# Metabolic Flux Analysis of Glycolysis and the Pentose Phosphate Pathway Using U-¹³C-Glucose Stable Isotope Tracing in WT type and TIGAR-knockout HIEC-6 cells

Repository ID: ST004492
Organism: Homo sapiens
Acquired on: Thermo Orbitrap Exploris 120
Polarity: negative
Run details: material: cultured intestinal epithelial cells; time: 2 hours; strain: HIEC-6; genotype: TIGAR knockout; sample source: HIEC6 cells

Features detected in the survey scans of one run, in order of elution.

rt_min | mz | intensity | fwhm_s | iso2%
4.17 | 492.9902 | 1.0e6 | 17 | -
4.17 | 209.0043 | 4.6e5 | 5 | -
4.18 | 986.0115 | 1.1e6 | 14 | -
4.18 | 482.9866 | 8.2e5 | 4 | -
4.18 | 124.0016 | 5.7e5 | 5 | -
4.18 | 96.7570 | 5.5e5 | 3 | -
4.18 | 552.0220 | 5.5e5 | 5 | -
4.18 | 76.2560 | 5.8e5 | 2 | -
4.18 | 1015.0318 | 5.7e5 | 2 | -
4.18 | 82.0035 | 3.3e5 | 4 | -
4.19 | 882.0525 | 6.0e5 | 2 | -
4.19 | 305.0345 | 1.5e6 | 4 | -
4.20 | 283.0285 | 5.2e5 | 6 | -
4.20 | 76.2561 | 4.3e5 | 3 | -
4.20 | 140.9991 | 2.7e5 | 2 | -
4.20 | 387.0437 | 1.1e6 | 4 | -
4.21 | 223.0127 | 6.6e5 | 6 | -
4.21 | 775.0789 | 4.0e5 | 4 | -
4.21 | 427.0187 | 8.7e5 | 6 | -
4.21 | 137.7590 | 3.0e5 | 2 | -
4.22 | 120.0316 | 4.3e5 | 5 | -
4.22 | 606.9018 | 4.1e5 | 3 | -
4.22 | 850.0226 | 3.4e5 | 3 | -
4.22 | 114.9493 | 3.4e5 | 3 | -
4.22 | 813.0155 | 5.4e5 | 9 | -
4.22 | 961.0143 | 3.5e5 | 2 | -
4.23 | 727.9921 | 6.5e5 | 7 | -
4.23 | 79.5607 | 5.8e5 | 3 | -
4.23 | 469.0501 | 5.6e5 | 2 | -
4.23 | 99.0063 | 4.4e5 | 5 | -
4.23 | 575.9970 | 4.2e5 | 4 | -
4.23 | 410.9872 | 1.3e6 | 12 | -
4.23 | 904.0090 | 1.1e6 | 6 | -
4.23 | 1026.0095 | 1.0e6 | 3 | -
4.23 | 387.0098 | 9.5e5 | 3 | -
4.23 | 562.9879 | 8.9e5 | 10 | -
4.23 | 108.0125 | 8.5e5 | 2 | -
4.23 | 518.0277 | 6.5e5 | 2 | -
4.23 | 600.0312 | 6.5e5 | 2 | -
4.23 | 551.0097 | 6.1e5 | 2 | -
4.23 | 764.0371 | 5.8e5 | 3 | -
4.23 | 263.0125 | 4.6e5 | 2 | -
4.23 | 809.9961 | 4.3e5 | 5 | -
4.23 | 403.0001 | 3.4e5 | 4 | -
4.23 | 528.9847 | 3.0e5 | 4 | -
4.23 | 400.9839 | 2.4e5 | 6 | -
4.24 | 436.0248 | 6.3e5 | 2 | -
4.24 | 354.0216 | 4.9e5 | 2 | -
4.24 | 73.0295 | 3.1e5 | 2 | -
4.24 | 269.7361 | 2.2e5 | 2 | -
4.24 | 305.0348 | 8.4e5 | 4 | -
4.24 | 190.0156 | 7.9e5 | 2 | -
4.24 | 682.0338 | 7.7e5 | 2 | -
4.24 | 482.9797 | 6.6e5 | 4 | -
4.24 | 328.9844 | 3.3e5 | 4 | -
4.24 | 318.9800 | 2.2e5 | 4 | -
4.25 | 944.0068 | 7.3e5 | 5 | -
4.25 | 996.9893 | 4.2e5 | 3 | -
4.25 | 821.5040 | 4.2e5 | 4 | -
4.25 | 1026.5107 | 3.7e5 | 5 | -
4.25 | 693.0760 | 3.3e5 | 4 | -
4.25 | 447.0349 | 3.3e5 | 9 | -
4.25 | 203.0288 | 1.9e5 | 2 | -
4.25 | 345.0154 | 7.8e5 | 16 | -
4.25 | 644.9911 | 7.2e5 | 5 | -
4.25 | 728.9930 | 2.9e5 | 3 | -
4.25 | 91.2231 | 2.0e5 | 3 | -
4.26 | 731.0123 | 9.7e5 | 9 | -
4.26 | 567.0062 | 9.3e5 | 12 | -
4.26 | 485.0032 | 4.0e5 | 9 | -
4.26 | 862.5055 | 3.7e5 | 5 | -
4.26 | 808.9974 | 3.0e5 | 5 | -
4.26 | 317.9767 | 1.7e6 | 17 | -
4.26 | 649.0094 | 9.9e5 | 13 | -
4.26 | 1008.9696 | 5.6e5 | 8 | -
4.26 | 238.9688 | 3.0e5 | 12 | -
4.26 | 741.0044 | 2.4e5 | 5 | -
4.26 | 463.0123 | 2.0e5 | 4 | -
4.26 | 865.0287 | 1.9e5 | 2 | -
4.27 | 645.9890 | 8.6e5 | 8 | -
4.27 | 944.5082 | 5.3e5 | 3 | -
4.27 | 726.9942 | 5.0e5 | 7 | -
4.27 | 967.9681 | 3.7e5 | 6 | -
4.27 | 915.4883 | 2.8e5 | 1 | -
4.27 | 365.0314 | 2.7e5 | 5 | -
4.27 | 235.9697 | 2.3e5 | 3 | -
4.27 | 945.0095 | 1.9e5 | 4 | -
4.27 | 398.9819 | 9.2e5 | 14 | -
4.27 | 862.0036 | 7.1e5 | 3 | -
4.27 | 780.0010 | 3.7e5 | 4 | -
4.27 | 1038.4923 | 1.9e5 | 2 | -
4.27 | 224.0269 | 1.7e5 | 4 | -
4.27 | 803.9626 | 3.3e5 | 2 | -
4.27 | 130.0874 | 3.0e5 | 2 | -
4.28 | 316.9788 | 6.2e5 | 15 | -
4.28 | 823.0078 | 2.7e5 | 3 | -
4.28 | 914.9867 | 5.3e5 | 5 | -
4.28 | 791.9817 | 4.4e5 | 8 | -
4.28 | 305.0133 | 4.3e5 | 2 | -
4.28 | 1003.0516 | 3.5e5 | 2 | -
4.28 | 659.0018 | 1.8e5 | 5 | -
4.29 | 778.9920 | 2.1e5 | 11 | -
4.29 | 873.9847 | 4.5e5 | 7 | -
4.29 | 305.0342 | 4.4e5 | 2 | -
4.29 | 387.0421 | 3.5e5 | 2 | -
4.29 | 318.9744 | 3.2e5 | 6 | -
4.29 | 469.0502 | 2.7e5 | 2 | -
4.29 | 751.4812 | 2.3e5 | 2 | -
4.30 | 832.9830 | 5.4e5 | 3 | -
4.30 | 833.4847 | 2.5e5 | 4 | -
4.30 | 874.4862 | 1.9e5 | 7 | -
4.30 | 423.1120 | 1.9e6 | 3 | -
4.30 | 365.1352 | 2.0e5 | 3 | -
4.31 | 483.1331 | 3.3e5 | 3 | -
4.31 | 179.0561 | 2.2e5 | 4 | -
4.31 | 190.9860 | 2.2e5 | 12 | -
4.31 | 926.9672 | 5.1e5 | 7 | -
4.31 | 750.9800 | 4.0e5 | 4 | -
4.31 | 203.0231 | 1.9e5 | 10 | -
4.31 | 239.0597 | 1.8e5 | 1 | -
4.32 | 236.9769 | 4.5e5 | 15 | -
4.32 | 505.1150 | 3.8e5 | 3 | -
4.32 | 968.4699 | 1.8e5 | 5 | -
4.32 | 209.0044 | 2.3e5 | 5 | -
4.32 | 792.4834 | 1.9e5 | 5 | -
4.32 | 902.0661 | 4.9e5 | 4 | -
4.32 | 844.9639 | 3.2e5 | 8 | -
4.33 | 820.0633 | 7.4e5 | 5 | -
4.33 | 984.0691 | 2.5e5 | 4 | -
4.34 | 168.9894 | 3.6e5 | 44 | -
4.34 | 895.0183 | 3.3e5 | 8 | -
4.34 | 885.9653 | 2.7e5 | 6 | -
4.34 | 762.9608 | 2.8e5 | 5 | -
4.34 | 915.9602 | 1.8e5 | 9 | -
4.34 | 844.0244 | 1.7e5 | 5 | -
4.35 | 200.0540 | 1.8e6 | 1 | -
4.35 | 492.0510 | 1.5e6 | 6 | -
4.35 | 656.0571 | 1.2e6 | 6 | -
4.35 | 201.0255 | 8.1e5 | 7 | -
4.35 | 141.0139 | 5.7e5 | 4 | -
4.35 | 575.0575 | 2.3e5 | 4 | -
4.35 | 821.0668 | 2.3e5 | 3 | -
4.35 | 709.9783 | 1.9e5 | 8 | -
4.35 | 343.1244 | 1.9e5 | 2 | -
4.36 | 738.0601 | 9.6e5 | 5 | -
4.36 | 696.9890 | 1.9e5 | 11 | -
4.36 | 574.0540 | 1.2e6 | 6 | -
4.36 | 410.0479 | 1.2e6 | 6 | -
4.36 | 223.0278 | 5.5e5 | 3 | -
4.36 | 762.0215 | 2.5e5 | 2 | -
4.37 | 200.0540 | 1.9e6 | 3 | -
4.37 | 493.0545 | 2.2e5 | 6 | -
4.37 | 100.0404 | 5.9e5 | 4 | -
4.37 | 143.9914 | 2.5e5 | 5 | -
4.37 | 116.9285 | 1.1e6 | 1 | -
4.37 | 328.0449 | 6.5e5 | 5 | -
4.38 | 74.0247 | 6.7e5 | 2 | -
4.38 | 249.0163 | 3.8e5 | 5 | -
4.39 | 305.0788 | 7.7e5 | 4 | -
4.39 | 191.9838 | 6.7e5 | 9 | -
4.39 | 351.0666 | 5.6e5 | 4 | -
4.39 | 223.0277 | 5.5e5 | 1 | -
4.39 | 236.9712 | 1.4e6 | 12 | -
4.40 | 119.0170 | 1.1e6 | 5 | -
4.40 | 194.9058 | 4.5e5 | 2 | -
4.40 | 335.1477 | 2.3e5 | 5 | -
4.40 | 98.9490 | 1.8e5 | 9 | -
4.40 | 433.1940 | 1.7e5 | 2 | -
4.40 | 246.1095 | 3.2e5 | 3 | -
4.40 | 208.1190 | 2.9e5 | 5 | -
4.40 | 216.0990 | 2.1e5 | 2 | -
4.41 | 833.9572 | 2.2e5 | 13 | -
4.41 | 290.0882 | 2.1e5 | 3 | -
4.41 | 221.0307 | 6.7e5 | 3 | -
4.42 | 116.9725 | 5.4e5 | 4 | -
4.43 | 751.9536 | 2.3e5 | 10 | -
4.44 | 154.9474 | 4.5e5 | 3 | -
4.45 | 156.0278 | 1.5e6 | 1 | -
4.46 | 223.0282 | 6.0e5 | 7 | -
4.46 | 648.0463 | 3.4e5 | 2 | -
4.46 | 566.0433 | 3.4e5 | 2 | -
4.46 | 672.0076 | 3.0e5 | 2 | -
4.46 | 754.0105 | 2.8e5 | 2 | -
4.46 | 249.9867 | 2.2e5 | 2 | -
4.46 | 590.0042 | 1.8e5 | 2 | -
4.46 | 196.9943 | 1.1e6 | 2 | -
4.46 | 178.9837 | 6.9e5 | 2 | -
4.46 | 320.0340 | 6.2e5 | 2 | -
4.46 | 119.0170 | 6.0e5 | 2 | -
4.46 | 238.0309 | 3.2e5 | 2 | -
4.47 | 172.9579 | 1.3e6 | 2 | -
4.47 | 171.0387 | 1.2e6 | 2 | -
4.47 | 117.9287 | 9.0e5 | 3 | -
4.47 | 221.0307 | 7.4e5 | 2 | -
4.47 | 195.9058 | 6.8e5 | 3 | -
4.47 | 402.0370 | 5.4e5 | 2 | -
4.47 | 215.0649 | 5.0e5 | 2 | -
4.47 | 236.9528 | 4.3e5 | 3 | -
4.47 | 484.0401 | 3.7e5 | 2 | -
4.47 | 250.9846 | 3.4e5 | 2 | -
4.47 | 203.0285 | 2.9e5 | 2 | -
4.47 | 298.1296 | 2.8e5 | 8 | -
4.47 | 261.0527 | 2.7e5 | 2 | -
4.47 | 83.0251 | 2.5e5 | 8 | -
4.47 | 176.8953 | 2.4e5 | 3 | -
4.47 | 314.9302 | 2.3e5 | 2 | -
4.47 | 134.0472 | 2.1e5 | 8 | -
4.47 | 581.0541 | 2.0e5 | 2 | -
4.47 | 139.0434 | 2.0e5 | 2 | -
4.47 | 208.9740 | 1.9e5 | 2 | -
4.47 | 335.0449 | 1.8e5 | 2 | -
4.47 | 272.8832 | 5.4e5 | 2 | -
4.47 | 189.9656 | 3.7e5 | 2 | -
4.47 | 232.9247 | 3.0e5 | 2 | -
4.47 | 85.0043 | 2.9e5 | 11 | -
4.47 | 192.9114 | 2.7e5 | 3 | -
4.47 | 417.0480 | 2.3e5 | 2 | -
4.47 | 663.0572 | 2.2e5 | 2 | -
4.47 | 341.1089 | 2.1e5 | 2 | -
4.47 | 190.9634 | 2.1e5 | 2 | -
4.47 | 499.0511 | 1.9e5 | 2 | -
4.48 | 195.0510 | 1.5e6 | 3 | -
4.48 | 179.0561 | 2.6e5 | 2 | -
4.48 | 257.0755 | 2.1e5 | 1 | -
4.48 | 259.0911 | 1.7e5 | 2 | -
4.48 | 167.0438 | 1.7e6 | 1 | -
4.48 | 88.0404 | 1.1e6 | 2 | -
4.48 | 332.0898 | 9.4e5 | 2 | -
4.48 | 203.0205 | 7.1e5 | 6 | -
4.48 | 487.1781 | 6.1e5 | 1 | -
4.48 | 413.0530 | 4.6e5 | 1 | -
4.48 | 251.0634 | 2.7e5 | 2 | -
4.48 | 253.0864 | 2.7e5 | 3 | -
4.48 | 495.0562 | 2.5e5 | 1 | -
4.48 | 258.9870 | 2.3e5 | 2 | -
4.48 | 406.0819 | 2.2e5 | 1 | -
4.48 | 428.0639 | 2.1e5 | 1 | -
4.48 | 237.0915 | 2.0e5 | 12 | -
4.48 | 555.0770 | 1.9e5 | 1 | -
4.48 | 570.0880 | 1.8e5 | 1 | -
4.48 | 488.0850 | 1.8e5 | 2 | -
4.49 | 322.1133 | 8.6e5 | 4 | -
4.49 | 84.0454 | 7.9e5 | 1 | -
4.49 | 129.0386 | 5.1e5 | 1 | -
4.49 | 205.0175 | 2.7e5 | 2 | -
4.49 | 269.0878 | 2.3e5 | 2 | -
4.49 | 574.1330 | 2.1e5 | 1 | -
4.49 | 99.9495 | 2.2e5 | 1 | -
4.50 | 100.9336 | 1.9e6 | 1 | -
4.50 | 182.9866 | 8.8e5 | 1 | -
4.50 | 201.0710 | 8.4e5 | 5 | -
4.50 | 813.2213 | 3.6e5 | 3 | -
4.50 | 155.0656 | 2.4e5 | 3 | -
4.50 | 146.0590 | 1.3e6 | 3 | -
4.50 | 563.1671 | 1.2e6 | 3 | -
4.50 | 348.0485 | 8.5e5 | 3 | -
4.50 | 228.0683 | 3.9e5 | 5 | -
4.50 | 295.1024 | 3.4e5 | 4 | -
4.50 | 99.0564 | 3.1e5 | 3 | -
4.50 | 671.1970 | 2.8e5 | 3 | -
4.50 | 329.0870 | 2.8e5 | 4 | -
4.50 | 332.0197 | 2.8e5 | 1 | -
4.50 | 107.0251 | 2.3e5 | 1 | -
4.50 | 116.9209 | 2.2e5 | 3 | -
4.50 | 86.0247 | 1.7e5 | 3 | -
4.51 | 125.0357 | 9.9e5 | 2 | -
4.51 | 330.0243 | 4.1e5 | 2 | -
4.51 | 132.9235 | 2.4e5 | 2 | -
4.51 | 663.1674 | 2.1e5 | 1 | -
4.51 | 200.9973 | 1.8e5 | 2 | -
4.51 | 839.2473 | 1.8e5 | 2 | -
4.51 | 370.0303 | 1.7e5 | 3 | -
4.51 | 115.9207 | 1.9e6 | 2 | -
4.51 | 101.0720 | 1.6e6 | 3 | -
4.51 | 84.0455 | 1.3e6 | 2 | -
4.51 | 244.9740 | 1.3e6 | 3 | -
4.51 | 817.2662 | 1.3e6 | 2 | 14
4.51 | 395.1160 | 1.2e6 | 3 | -
4.51 | 99.9496 | 7.3e5 | 2 | -
4.51 | 347.0506 | 6.8e5 | 3 | 47
4.51 | 985.3171 | 5.7e5 | 2 | -
4.51 | 262.0005 | 4.9e5 | 4 | -
4.51 | 101.9338 | 4.5e5 | 2 | -
4.51 | 164.9762 | 2.9e5 | 2 | -
4.51 | 829.2217 | 2.7e5 | 1 | 53
4.51 | 661.1707 | 2.0e5 | 2 | -
4.51 | 331.0220 | 1.9e5 | 3 | -
4.51 | 78.2786 | 1.8e5 | 3 | -
4.51 | 98.9392 | 1.8e5 | 3 | -
4.51 | 203.0866 | 1.5e6 | 4 | -
4.51 | 314.1103 | 1.3e6 | 3 | -
4.51 | 494.1173 | 7.2e5 | 2 | -
4.51 | 493.1199 | 5.7e5 | 2 | -
4.51 | 245.9716 | 5.1e5 | 4 | -
4.51 | 82.0298 | 4.4e5 | 4 | -
4.51 | 98.0247 | 2.4e5 | 4 | -
4.51 | 662.1693 | 2.3e5 | 2 | -
4.51 | 97.0407 | 2.0e5 | 3 | -
4.51 | 203.0740 | 1.9e5 | 3 | -
4.52 | 243.9761 | 1.5e6 | 4 | -
4.52 | 731.2181 | 9.6e5 | 3 | -
4.52 | 899.2689 | 4.6e5 | 2 | -
4.52 | 261.0027 | 3.1e5 | 4 | -
4.52 | 981.2716 | 2.4e5 | 1 | -
4.52 | 516.0995 | 2.1e5 | 3 | -
4.52 | 645.1702 | 6.7e5 | 4 | -
4.52 | 503.1461 | 2.3e5 | 3 | -
4.53 | 477.1191 | 6.8e5 | 4 | -
4.53 | 585.1491 | 3.6e5 | 3 | -
4.53 | 727.1734 | 3.6e5 | 4 | -
4.53 | 335.0950 | 3.4e5 | 4 | -
4.53 | 199.9863 | 3.0e5 | 4 | -
4.53 | 417.0979 | 3.0e5 | 4 | -
4.53 | 499.1012 | 2.9e5 | 3 | -
4.53 | 895.2241 | 2.2e5 | 3 | -
4.53 | 753.2004 | 2.1e5 | 1 | -
4.53 | 559.1221 | 5.0e5 | 4 | -
4.53 | 641.1253 | 3.5e5 | 2 | -
4.53 | 809.1764 | 2.0e5 | 4 | -
4.54 | 74.0248 | 1.5e6 | 1 | -
4.54 | 723.1283 | 2.5e5 | 2 | -
4.54 | 667.1522 | 1.9e5 | 4 | -
4.54 | 286.1021 | 1.1e6 | 2 | -
4.54 | 249.0469 | 4.5e5 | 6 | -
4.54 | 581.1044 | 3.2e5 | 2 | -
4.55 | 74.0247 | 1.2e6 | 3 | -
4.55 | 413.0530 | 5.4e5 | 3 | -
4.55 | 142.9250 | 4.6e5 | 3 | -
4.55 | 309.0681 | 3.7e5 | 6 | -
4.55 | 331.0500 | 3.6e5 | 4 | -
4.55 | 391.0711 | 3.3e5 | 6 | -
4.55 | 508.0094 | 1.7e5 | 4 | -
4.55 | 473.0741 | 3.6e5 | 3 | -
4.55 | 495.0561 | 3.2e5 | 3 | -
4.55 | 555.0773 | 2.9e5 | 4 | -
4.55 | 154.9474 | 9.7e5 | 1 | -
4.55 | 134.8947 | 2.7e5 | 6 | -
4.55 | 577.0592 | 2.3e5 | 4 | -
4.55 | 637.0803 | 2.1e5 | 3 | -
4.56 | 273.8831 | 2.9e5 | 2 | -
4.56 | 196.9027 | 2.2e5 | 3 | -
4.56 | 178.9837 | 1.8e5 | 3 | -
4.56 | 272.8832 | 1.3e6 | 2 | -
4.56 | 192.9114 | 6.3e5 | 2 | -
4.56 | 317.9767 | 4.8e5 | 5 | -
4.56 | 314.9302 | 3.5e5 | 2 | 10
4.56 | 196.9943 | 3.1e5 | 4 | -
4.56 | 156.9446 | 2.3e5 | 8 | -
4.57 | 195.9058 | 1.7e6 | 2 | -
4.57 | 387.0261 | 1.0e6 | 4 | -
4.57 | 114.9341 | 1.0e6 | 4 | -
4.57 | 236.9528 | 9.6e5 | 2 | -
4.57 | 172.9579 | 6.0e5 | 4 | -
4.57 | 114.9493 | 5.6e5 | 5 | -
4.57 | 176.8953 | 5.4e5 | 3 | -
4.57 | 469.0291 | 4.6e5 | 4 | -
4.57 | 238.9128 | 4.6e5 | 4 | -
4.57 | 399.9796 | 3.6e5 | 5 | -
4.57 | 480.9850 | 2.7e5 | 3 | -
4.57 | 232.9247 | 2.4e5 | 3 | -
4.57 | 574.9930 | 2.0e5 | 3 | -
4.57 | 177.9031 | 1.8e5 | 3 | -
4.57 | 481.9828 | 4.9e5 | 4 | -
4.57 | 551.0324 | 4.0e5 | 4 | -
4.57 | 161.9356 | 2.3e5 | 5 | -
4.57 | 656.9964 | 2.2e5 | 3 | -
4.57 | 410.9873 | 1.8e5 | 3 | -
4.57 | 218.9422 | 1.8e5 | 2 | -
4.58 | 633.0354 | 2.9e5 | 3 | -
4.58 | 316.9789 | 2.3e5 | 5 | -
4.58 | 305.0231 | 1.3e6 | 5 | -
4.58 | 114.9493 | 5.5e5 | 1 | -
4.58 | 142.9249 | 4.8e5 | 2 | -
4.58 | 271.0009 | 4.5e5 | 47 | -
4.58 | 398.9819 | 2.3e5 | 5 | -
4.59 | 160.9358 | 1.6e6 | 1 | -
4.59 | 223.0200 | 1.1e6 | 7 | 7
4.59 | 159.9392 | 9.0e5 | 7 | -
4.59 | 152.9958 | 5.4e5 | 1 | -
4.59 | 236.9712 | 1.3e6 | 13 | -
4.59 | 89.0244 | 5.5e5 | 4 | -
4.60 | 563.0112 | 3.1e5 | 2 | -
4.60 | 399.0050 | 3.1e5 | 4 | -
4.60 | 131.0462 | 6.5e5 | 1 | -
4.60 | 173.0931 | 5.0e5 | 3 | -
4.60 | 562.1259 | 3.4e5 | 4 | -
4.60 | 234.9989 | 3.1e5 | 4 | -
4.60 | 644.1290 | 2.1e5 | 3 | -
4.60 | 286.1021 | 1.2e6 | 3 | -
4.60 | 89.0244 | 6.4e5 | 2 | -
4.60 | 168.0431 | 5.8e5 | 1 | -
4.60 | 481.0081 | 3.3e5 | 4 | -
4.60 | 656.1082 | 2.4e5 | 3 | -
4.60 | 293.1757 | 2.4e5 | 4 | -
4.61 | 402.1646 | 1.4e6 | 2 | -
4.61 | 152.9958 | 1.1e6 | 3 | -
4.61 | 164.0387 | 5.5e5 | 3 | -
4.61 | 819.2289 | 4.0e5 | 2 | -
4.61 | 113.0356 | 3.5e5 | 1 | -
4.61 | 299.1018 | 2.6e5 | 3 | -
